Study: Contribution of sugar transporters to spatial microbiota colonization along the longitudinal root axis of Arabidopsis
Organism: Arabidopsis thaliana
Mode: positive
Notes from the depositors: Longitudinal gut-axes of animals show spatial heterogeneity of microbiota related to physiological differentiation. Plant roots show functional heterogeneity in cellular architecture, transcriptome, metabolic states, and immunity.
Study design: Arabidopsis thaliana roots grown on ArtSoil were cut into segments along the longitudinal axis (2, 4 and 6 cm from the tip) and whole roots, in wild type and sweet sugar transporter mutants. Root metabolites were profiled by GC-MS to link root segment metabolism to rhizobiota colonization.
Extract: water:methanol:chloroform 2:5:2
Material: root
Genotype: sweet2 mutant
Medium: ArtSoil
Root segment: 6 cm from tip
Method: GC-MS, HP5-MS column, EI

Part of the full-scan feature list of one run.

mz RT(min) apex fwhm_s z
176.1 5.17 9.5e4 1 1
146.1 5.17 6.3e4 1 -
86.0 5.17 1.6e4 2 -
171.1 5.18 3.8e5 1 1
186.1 5.18 2.5e4 1 1
64.0 5.18 1.3e4 1 -
155.0 5.18 1.3e4 2 1
151.0 5.19 3.8e5 1 1
258.0 5.19 8.3e4 1 1
204.1 5.19 7.6e4 1 1
131.0 5.19 6.4e4 2 1
110.0 5.19 5.7e4 1 1
66.0 5.19 5.4e4 2 -
192.0 5.19 2.8e4 1 1
135.0 5.19 2.7e4 2 -
94.5 5.19 2.5e4 1 -
166.0 5.19 2.1e4 1 1
162.0 5.19 2.1e4 1 -
138.0 5.19 2.0e4 1 -
137.0 5.19 2.0e4 1 -
88.0 5.19 1.3e4 2 -
208.0 5.19 1.4e4 1 1
71.1 5.20 1.5e4 3 -
117.0 5.29 1.4e4 2 -
191.0 5.31 5.5e4 1 1
66.0 5.31 2.7e4 2 -
159.1 5.36 1.6e4 1 -
184.0 5.38 6.9e5 1 1
77.0 5.38 5.1e5 1 1
134.0 5.38 4.8e5 1 1
214.0 5.38 3.7e5 1 1
229.1 5.38 1.5e5 1 1
103.1 5.38 1.2e5 1 1
143.0 5.38 9.6e4 1 1
69.0 5.38 7.5e4 2 -
140.0 5.38 7.0e4 1 1
120.0 5.38 5.2e4 1 1
107.0 5.38 3.8e4 2 -
110.0 5.38 3.0e4 2 -
118.0 5.38 2.9e4 1 -
91.0 5.38 2.5e4 1 -
76.0 5.38 2.5e4 2 -
90.0 5.38 2.4e4 1 -
63.0 5.38 1.9e4 1 -
100.0 5.38 1.5e4 1 -
108.0 5.40 5.3e4 1 1
80.0 5.40 3.1e4 1 -
81.0 5.40 2.2e4 1 1
157.0 5.40 1.7e4 1 1
73.1 5.40 4.5e5 3 1
200.1 5.40 3.8e5 1 1
89.0 5.40 5.4e4 1 -
88.1 5.40 3.7e4 2 -
199.0 5.40 3.2e4 1 -
119.0 5.40 1.6e4 2 -
177.1 5.40 1.3e4 1 1
123.0 5.40 1.3e4 1 -
66.0 5.41 2.9e4 2 -
147.1 5.42 4.4e5 2 1
191.1 5.42 6.1e4 2 1
103.0 5.42 4.2e4 1 -
281.0 5.43 2.3e5 1 1
205.0 5.43 3.5e4 1 1
133.0 5.43 3.5e4 2 -
265.0 5.43 3.2e4 1 1
207.0 5.43 2.9e4 2 1
249.0 5.43 1.7e4 1 1
189.0 5.43 1.7e4 1 1
221.1 5.43 3.4e5 1 1
263.1 5.43 9.0e4 1 1
175.0 5.43 2.4e4 1 1
262.1 5.43 2.2e4 1 -
71.1 5.53 4.1e4 1 -
85.1 5.53 3.3e4 1 -
70.1 5.53 1.6e4 1 -
117.1 5.57 1.6e4 1 -
113.1 5.61 3.4e4 2 1
281.0 5.66 7.5e4 1 1
85.1 5.69 1.8e4 1 -
71.1 5.77 4.4e4 1 -
70.1 5.77 1.9e4 1 -
113.1 5.77 1.3e4 1 1
102.0 5.88 1.7e4 2 -
131.1 5.89 7.3e4 1 1
152.0 5.96 2.5e5 1 1
166.1 5.96 3.4e4 2 -
167.1 5.96 3.0e4 1 1
122.0 5.96 1.3e4 1 1
207.0 5.98 4.0e5 1 1
73.1 5.98 1.5e5 2 1
295.1 5.98 1.2e5 1 1
191.0 5.98 2.2e4 1 1
279.1 5.98 1.3e4 1 1
72.1 6.12 2.0e4 2 -
71.1 6.15 6.3e4 1 -
85.1 6.15 4.8e4 2 1
84.1 6.15 1.6e4 2 -
70.1 6.15 1.6e4 2 -
151.0 6.16 1.4e4 1 1
207.0 6.18 7.9e5 1 1
73.1 6.18 3.0e5 2 1
295.1 6.18 2.2e5 1 1
191.0 6.18 4.2e4 1 1
279.1 6.18 3.0e4 1 1
193.0 6.18 1.5e4 1 1
189.0 6.18 1.4e4 1 -
133.0 6.18 1.4e4 2 -
199.0 6.20 6.7e4 1 1
134.0 6.20 6.7e4 2 1
77.0 6.20 5.9e4 2 -
130.0 6.20 4.8e4 1 -
184.0 6.20 4.7e4 1 1
107.0 6.20 3.0e4 1 1
110.0 6.20 2.0e4 1 1
72.1 6.20 1.7e4 2 -
71.1 6.21 2.3e4 1 -
85.1 6.21 1.8e4 1 -
66.0 6.23 3.8e4 1 -
131.0 6.23 2.2e4 2 -
147.1 6.24 4.8e5 2 1
117.1 6.24 3.2e5 1 1
73.1 6.24 2.9e5 1 1
190.1 6.24 9.1e4 1 -
191.1 6.24 8.9e4 1 1
219.1 6.24 3.2e4 1 1
133.0 6.24 3.0e4 1 -
88.0 6.24 2.1e4 1 -
173.1 6.33 3.3e4 2 1
117.0 6.33 1.7e4 2 -
73.1 6.39 7.5e4 2 -
66.0 6.39 1.5e4 2 -
177.1 6.39 1.7e4 1 1
205.1 6.39 1.4e4 1 1
201.1 6.47 1.4e4 1 1
73.1 6.64 9.1e4 2 1
83.1 6.64 2.4e4 1 -
145.0 6.64 1.4e4 1 -
159.0 6.64 1.4e4 1 -
201.1 6.64 6.4e4 1 1
117.0 6.64 1.3e4 2 -
71.1 6.64 3.1e4 2 -
85.1 6.64 2.0e4 1 -
113.1 6.64 1.7e4 1 1
244.0 6.68 1.5e4 1 1
187.1 6.68 5.1e4 1 1
103.1 6.68 3.7e4 1 1
116.1 6.70 7.9e4 1 1
240.0 6.87 1.4e4 1 1
155.0 6.87 1.3e4 2 1
225.0 6.87 1.3e4 1 1
102.0 6.88 1.3e4 1 -
83.1 6.89 4.6e4 2 1
82.1 6.89 1.9e4 2 -
96.1 6.89 1.5e4 2 -
169.1 6.89 4.9e4 1 1
97.1 6.89 4.4e4 1 1
154.1 6.89 4.3e4 1 -
87.1 6.89 2.3e4 2 -
139.1 6.89 1.8e4 2 -
126.1 6.89 1.6e4 2 -
122.1 6.89 1.3e4 1 -
124.1 6.89 1.3e4 2 1
281.0 6.92 2.6e4 1 1
228.0 6.94 1.3e4 1 1
83.1 6.96 4.9e4 2 -
169.1 6.96 4.8e4 1 1
97.1 6.96 4.2e4 2 1
87.1 6.96 2.3e4 2 1
139.1 6.96 1.9e4 1 -
126.0 6.96 1.6e4 2 -
82.1 6.96 1.6e4 2 -
96.1 6.96 1.5e4 2 -
81.1 6.96 1.3e4 1 -
124.1 6.96 1.2e4 2 1
154.1 6.96 4.5e4 2 1
84.1 7.00 8.5e4 2 1
265.1 7.00 5.6e4 2 1
226.1 7.00 4.1e4 1 1
183.1 7.00 3.9e4 2 1
142.1 7.00 2.2e4 2 -
211.1 7.00 2.0e4 2 -
73.1 7.01 6.4e4 3 1
152.0 7.09 8.2e4 1 1
167.1 7.09 2.9e4 1 1
100.0 7.14 3.3e5 2 1
72.0 7.14 2.8e5 1 -
89.0 7.14 2.5e5 1 1
70.0 7.14 6.7e4 2 -
66.0 7.14 3.7e4 2 -
118.0 7.14 3.3e4 2 -
175.0 7.14 2.7e4 1 -
61.0 7.14 2.6e4 2 1
158.0 7.14 1.7e4 1 -
176.0 7.14 1.5e4 1 -
99.0 7.14 1.3e4 2 -
147.1 7.14 4.0e6 1 1
73.1 7.14 2.5e6 1 1
133.0 7.14 1.4e6 1 1
220.1 7.14 1.0e6 1 1
235.1 7.14 9.9e5 1 1
